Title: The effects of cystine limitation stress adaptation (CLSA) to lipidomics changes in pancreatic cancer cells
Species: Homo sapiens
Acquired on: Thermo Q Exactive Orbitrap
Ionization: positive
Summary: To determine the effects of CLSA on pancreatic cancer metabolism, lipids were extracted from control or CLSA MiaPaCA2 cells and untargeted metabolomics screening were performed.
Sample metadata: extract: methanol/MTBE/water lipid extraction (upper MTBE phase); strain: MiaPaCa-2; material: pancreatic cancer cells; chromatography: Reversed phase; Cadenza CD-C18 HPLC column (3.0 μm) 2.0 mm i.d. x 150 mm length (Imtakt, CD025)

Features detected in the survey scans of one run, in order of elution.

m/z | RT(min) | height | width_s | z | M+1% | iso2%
186.2178 | 25.85 | 7.5e5 | 26 | - | - | -
450.2699 | 25.85 | 7.4e5 | 28 | - | - | -
720.6500 | 25.85 | 7.4e5 | 22 | - | - | -
230.1751 | 25.85 | 7.1e5 | 184 | - | - | -
241.2638 | 25.85 | 6.8e5 | 32 | - | - | -
490.3375 | 25.85 | 6.2e5 | 36 | - | - | -
332.1704 | 25.85 | 6.1e5 | 15 | - | - | -
430.3166 | 25.85 | 6.0e5 | 25 | - | - | -
448.2543 | 25.85 | 5.8e5 | 40 | - | - | -
388.2329 | 25.85 | 5.5e5 | 29 | - | - | -
237.1697 | 25.85 | 4.8e5 | 34 | - | - | -
213.2325 | 25.90 | 2.3e6 | 31 | - | - | -
766.7066 | 25.90 | 2.3e6 | 9 | 1 | 63 | -
842.6625 | 25.90 | 2.2e6 | 12 | - | - | -
367.3356 | 25.90 | 1.9e6 | 15 | - | - | -
332.2067 | 25.90 | 1.7e6 | 22 | - | - | -
306.1910 | 25.90 | 1.5e6 | 167 | - | - | -
880.7145 | 25.90 | 1.5e6 | 9 | - | - | -
334.2223 | 25.90 | 1.2e6 | 43 | - | - | -
452.2490 | 25.90 | 1.1e6 | 22 | - | - | -
380.2279 | 25.90 | 1.1e6 | 28 | - | - | -
436.2542 | 25.90 | 1.1e6 | 22 | - | - | -
329.0051 | 25.90 | 1.1e6 | 64 | - | - | -
882.7286 | 25.90 | 1.0e6 | 19 | - | - | -
227.2481 | 25.90 | 1.0e6 | 34 | - | - | -
348.2016 | 25.90 | 9.6e5 | 24 | - | - | -
216.1595 | 25.90 | 6.9e5 | 81 | - | - | -
663.5320 | 25.90 | 4.4e5 | 22 | - | - | -
438.2696 | 25.90 | 4.4e5 | 34 | - | - | -
276.1441 | 25.90 | 4.3e5 | 22 | - | - | -
492.2803 | 25.90 | 3.6e5 | 25 | - | - | -
647.5583 | 25.94 | 5.7e6 | 12 | 1 | 41 | -
308.2066 | 25.94 | 1.0e6 | 25 | - | - | -
416.2644 | 25.94 | 8.3e5 | 40 | - | - | -
948.8198 | 25.94 | 8.2e5 | 12 | - | - | -
350.2172 | 25.94 | 5.0e5 | 15 | - | - | -
335.1895 | 25.94 | 4.8e5 | 19 | - | - | -
709.7176 | 25.99 | 1.9e6 | 10 | - | - | -
740.6920 | 25.99 | 1.9e6 | 10 | - | - | -
695.7034 | 25.99 | 1.8e6 | 12 | - | - | -
